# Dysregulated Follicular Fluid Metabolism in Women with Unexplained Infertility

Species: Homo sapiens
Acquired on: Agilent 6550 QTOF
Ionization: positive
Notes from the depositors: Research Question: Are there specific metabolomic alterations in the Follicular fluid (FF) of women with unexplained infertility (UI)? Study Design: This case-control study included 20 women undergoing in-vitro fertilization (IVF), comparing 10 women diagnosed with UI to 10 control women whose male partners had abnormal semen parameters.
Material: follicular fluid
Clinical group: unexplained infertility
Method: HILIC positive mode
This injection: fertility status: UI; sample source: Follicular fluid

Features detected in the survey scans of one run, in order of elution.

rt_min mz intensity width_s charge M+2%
6.47 582.3258 1.4e4 46 1 -
6.47 594.3240 1.4e4 30 1 -
6.47 578.3280 1.2e4 26 - -
6.47 381.2132 1.1e4 79 - -
6.47 624.3348 9.9e3 19 - -
6.47 198.1220 9.7e3 30 - -
6.47 564.3136 9.4e3 34 - -
6.47 679.3759 7.9e3 24 - -
6.47 310.1610 7.7e3 53 - -
6.47 667.3753 7.2e3 33 - -
6.52 324.1922 3.1e4 26 1 -
6.52 525.3018 2.4e4 30 1 -
6.52 509.3062 2.0e4 35 1 -
6.52 566.3261 1.4e4 46 1 -
6.52 610.3154 1.1e4 28 - -
6.52 596.3385 1.1e4 38 - -
6.52 651.3791 7.4e3 43 - -
6.52 653.3642 7.2e3 41 - -
6.58 143.0799 1.2e5 17 1 -
6.58 580.3420 1.4e4 38 - -
6.58 406.1523 1.4e4 21 - -
6.58 203.1478 1.3e4 29 - -
6.58 565.5615 8.4e3 183 - -
6.58 637.3649 7.4e3 37 - -
6.58 681.3600 7.0e3 14 - -
6.64 369.2137 7.0e4 32 1 6
6.64 440.2499 5.6e4 32 1 8
6.64 298.1772 2.5e4 69 1 -
6.64 495.2896 1.7e4 50 - -
6.64 194.1159 1.4e4 35 - -
6.64 160.1312 1.2e4 106 - -
6.70 162.1114 1.9e6 15 1 -
6.70 511.2876 2.8e4 42 1 -
6.70 129.1007 1.0e4 50 - -
6.70 568.3454 8.2e3 56 1 -
6.76 146.1159 2.2e4 15 - -
6.76 573.3193 2.1e4 181 1 13
6.76 601.3503 1.9e4 177 1 15
6.76 432.1491 1.3e4 668 - -
6.90 132.0758 5.1e5 12 - -
6.90 497.3060 9.3e3 67 1 -
6.90 100.0748 8.3e3 35 - -
6.96 146.0906 4.1e4 16 - -
6.96 159.0744 1.6e4 16 - -
6.96 483.2911 1.3e4 83 1 -
6.96 537.5303 1.1e4 190 1 -
6.96 266.1039 1.1e4 46 - -
6.96 554.3277 1.0e4 72 1 -
7.02 129.0646 2.6e5 15 - -
7.02 365.1026 6.5e4 15 - -
7.02 158.1161 2.3e4 31 - -
7.09 175.1172 3.4e4 49 1 -
7.15 262.1262 8.2e3 26 - -
7.21 258.1081 9.8e4 11 1 -
7.21 252.1434 6.7e4 26 1 -
7.21 104.1056 1.9e4 18 - -
7.28 130.0487 4.2e5 15 - -
7.28 147.0751 1.1e5 15 - -
7.34 239.1042 5.5e4 11 - -
7.34 261.0860 2.0e4 11 - -
7.52 609.2757 2.8e4 245 1 -
7.52 159.0745 2.7e4 19 - -
7.52 176.1016 1.1e4 19 - -
7.66 663.4479 2.0e4 184 - -
7.72 266.1195 3.4e4 20 1 -
7.72 248.1108 2.2e4 20 - -
7.92 455.1155 1.1e5 610 - -
7.92 527.1541 8.1e3 19 - -
7.98 457.1150 9.7e3 610 - -
7.98 675.1709 8.6e3 182 1 -
7.98 471.0886 8.0e3 647 - -
8.24 454.1184 2.2e4 605 - -
8.24 469.1306 9.4e3 373 - -
8.37 456.1170 2.3e4 610 - -
8.37 338.3388 1.3e4 276 - -
8.64 110.0698 7.4e3 109 - -
8.72 124.0379 1.0e4 46 - -
8.77 156.0754 1.0e4 116 - -
9.54 250.9854 2.8e4 186 - -
10.88 139.0488 3.1e4 45 1 -
11.64 174.0853 8.1e3 565 - -
12.63 613.1542 1.8e4 516 - -
12.87 266.1040 1.3e4 311 - -
12.99 151.0404 1.4e4 401 - -
13.41 266.1189 8.5e3 18 - -
13.77 266.1069 1.3e4 39 - -
14.47 237.0586 2.7e4 601 - -
14.70 112.0491 8.0e3 522 - -
15.18 289.1189 1.6e4 673 - -
15.23 235.0596 7.8e5 606 - -
15.23 136.0604 2.5e4 561 - -
15.23 161.0441 1.3e4 360 - -
15.23 205.0690 1.0e4 594 - -
15.30 191.0718 4.4e4 459 - -
15.30 254.1032 8.4e3 613 - -
15.41 309.1460 1.8e4 582 - -
15.54 131.0144 3.2e4 367 - -
15.54 178.0585 1.3e4 359 - -
15.54 437.2028 1.2e4 692 - -
15.65 161.0600 1.3e4 394 - -
15.65 330.1457 8.0e3 659 - -
15.71 275.1032 1.0e5 590 - -
15.71 262.0697 2.2e4 662 - -
15.71 266.1051 1.3e4 199 - -
15.76 249.0746 1.0e5 644 - -
15.76 366.1667 2.6e4 617 1 -
15.76 218.0823 1.9e4 620 - -
15.82 177.0563 1.2e5 345 - -
15.82 121.0313 2.0e4 381 - -
15.82 133.0303 1.4e4 405 - -
15.82 119.0146 1.1e4 378 - -
15.82 147.0459 1.0e4 344 - -
15.89 159.0459 4.3e5 348 - -
15.89 276.1029 1.5e4 586 - -
16.00 251.0327 1.5e4 432 - -
16.06 204.0671 8.7e4 587 - -
16.06 116.9992 4.0e4 352 - -
16.06 163.0410 8.5e3 374 - -
16.11 137.0252 9.6e4 367 - -
16.11 236.0613 7.6e4 598 - -
16.11 424.2267 7.9e3 641 - -
16.17 263.1036 1.6e4 715 1 -
16.17 214.0915 9.6e3 610 - -
16.24 135.0098 1.9e5 345 1 -
16.24 346.1402 2.2e4 587 - -
16.24 120.0100 2.1e4 378 - -
16.24 451.2208 1.1e4 644 - -
16.28 160.0478 4.1e4 356 - -
16.28 380.1830 2.3e4 678 - -
16.35 360.1553 8.8e3 710 - -
16.41 162.0541 1.0e4 326 - -
16.46 310.1618 1.6e4 119 - -
16.52 274.2719 8.1e4 35 1 -
16.52 302.3030 3.2e4 31 1 66
16.52 272.2559 9.1e3 39 - -
16.52 516.3850 8.5e3 17 - -
16.52 251.0863 8.1e3 31 - -
16.52 205.0839 7.1e3 477 - -
16.58 609.2763 8.4e4 72 1 7
16.58 230.2457 3.9e4 39 1 -
16.58 284.3287 2.8e4 31 1 -
16.58 330.3338 2.4e4 28 1 55
16.58 258.2767 2.0e4 35 1 -
16.58 250.0774 1.5e4 572 - -
16.58 344.3129 1.3e4 28 - -
16.58 286.3079 1.3e4 31 - -
16.58 232.0737 9.0e3 17 - -
16.58 379.2341 7.3e3 17 - -
16.63 391.2817 1.5e5 17 1 -
16.63 149.0244 9.1e4 287 1 -
16.63 413.2623 1.7e4 13 - -
16.63 601.3502 1.5e4 51 1 -
16.63 358.3650 1.4e4 25 1 -
16.63 326.3751 1.3e4 28 1 -
16.63 372.3441 1.1e4 25 - -
16.63 384.3437 1.0e4 14 - -
16.63 167.0327 7.1e3 13 - -
16.69 338.3395 1.9e5 17 1 3
16.69 377.0017 4.1e4 36 1 46
16.69 375.0036 2.0e4 36 1 -
16.75 419.3124 6.6e4 15 1 -
16.75 488.3904 1.3e4 15 - -
16.75 425.2637 1.2e4 18 - -
16.75 511.3356 9.8e3 18 - -
16.80 662.4951 2.8e4 15 - -
16.80 447.3430 1.7e4 15 - -
16.80 327.2501 1.1e4 15 - -
16.87 516.4191 2.3e4 22 1 -
16.87 375.2590 2.1e4 39 2 -
16.87 544.4523 1.6e4 19 - -
16.87 758.5636 7.2e3 16 - -
16.93 537.5311 8.2e4 19 - -
16.93 515.4087 3.1e4 19 - -
16.93 532.4325 2.3e4 15 1 -
16.98 663.4498 3.3e5 15 1 8
16.98 565.5625 8.9e4 23 1 7
16.98 680.4745 2.6e4 15 1 -
16.98 607.3854 1.1e4 15 - -
16.98 573.3193 1.1e4 51 1 -
16.98 226.1780 9.3e3 55 - -
16.98 296.2120 8.7e3 44 2 -
16.98 241.2015 8.6e3 44 2 -
17.06 813.6770 1.3e4 19 1 -
17.06 600.5141 1.2e4 19 - -
17.06 515.3166 8.9e3 55 1 -
17.06 787.6612 8.8e3 23 1 -
17.12 628.5458 2.1e4 20 1 -
17.12 593.5927 1.8e4 23 1 -
17.17 361.0918 3.1e4 94 1 10
17.17 250.9853 1.9e4 49 - -
17.17 815.6917 1.3e4 27 1 -
17.17 360.0953 7.9e3 90 - -
17.25 656.5771 3.1e4 23 1 -
17.25 682.5922 1.3e4 19 1 -
17.31 684.6080 3.6e4 20 1 -
17.31 305.1118 1.5e4 52 - -
17.31 234.0757 1.2e4 62 - -
17.31 710.6229 1.1e4 20 - -
17.31 177.1370 1.0e4 23 - -
17.31 756.6287 7.6e3 20 - -
17.36 712.6387 2.7e4 18 1 -
17.44 738.6538 1.2e4 18 1 -
17.44 778.6851 1.1e4 18 - -
17.44 764.6695 9.6e3 15 1 -
17.44 752.6691 8.3e3 18 - -
17.50 896.7631 5.0e4 19 1 -
17.50 768.7006 3.9e4 19 1 -
17.50 792.7009 3.0e4 15 1 -
17.50 806.7165 3.0e4 19 1 -
17.50 780.7007 2.9e4 19 1 -
17.50 740.6697 2.8e4 15 1 -
17.50 766.6854 2.8e4 15 1 -
17.50 818.7161 1.7e4 19 1 -
17.50 754.6845 1.3e4 15 1 -
17.50 870.7369 9.3e3 19 1 -
17.56 898.7777 9.0e4 14 1 -
17.56 794.7169 6.0e4 19 1 -
17.56 820.7326 5.6e4 14 1 -
17.56 796.7318 5.3e4 18 1 13
17.56 808.7321 5.2e4 18 1 -
17.56 872.7629 3.9e4 14 1 -
17.56 834.7474 3.2e4 18 1 -
17.56 782.7162 3.1e4 14 1 10
17.56 846.7473 2.4e4 14 1 -
17.56 832.7318 1.2e4 14 1 -
17.56 523.4672 1.1e4 23 1 -
17.56 860.7620 1.0e4 15 1 -
17.56 549.4827 9.2e3 23 - -
17.56 537.4839 7.4e3 23 - -
17.62 822.7477 6.9e4 18 1 -
17.62 369.3486 6.5e4 49 1 4
17.62 900.7933 6.5e4 15 1 -
17.62 874.7787 5.9e4 15 1 -
17.62 848.7634 5.8e4 15 1 -
17.62 824.7617 3.8e4 20 1 12
17.62 836.7623 3.3e4 15 1 -
17.62 810.7465 3.2e4 15 1 12
17.62 666.6126 2.8e4 54 1 29
17.62 341.3020 1.5e4 61 1 -
17.62 920.3036 1.5e4 15 1 74
17.62 862.7769 1.5e4 20 1 -
17.62 551.4983 1.3e4 28 1 -
17.62 577.5136 1.0e4 23 1 -
17.68 876.7938 7.0e4 20 1 -
17.68 850.7788 6.9e4 20 1 26
17.68 902.8087 4.8e4 20 1 -
17.68 359.3123 1.4e4 63 1 -
17.68 864.7914 1.1e4 13 1 -
20.02 230.1037 7.6e3 219 - -
21.07 250.9865 7.6e5 21 1 -
21.07 473.9548 1.9e5 16 - -
21.07 265.0015 7.2e4 21 - -
21.07 223.9748 6.8e4 21 - -
21.07 272.9677 2.2e4 21 - -
21.07 367.0911 1.9e4 21 - -
21.07 279.0168 1.0e4 21 - -
21.07 309.0375 9.8e3 21 - -
21.07 288.9409 7.7e3 16 - -
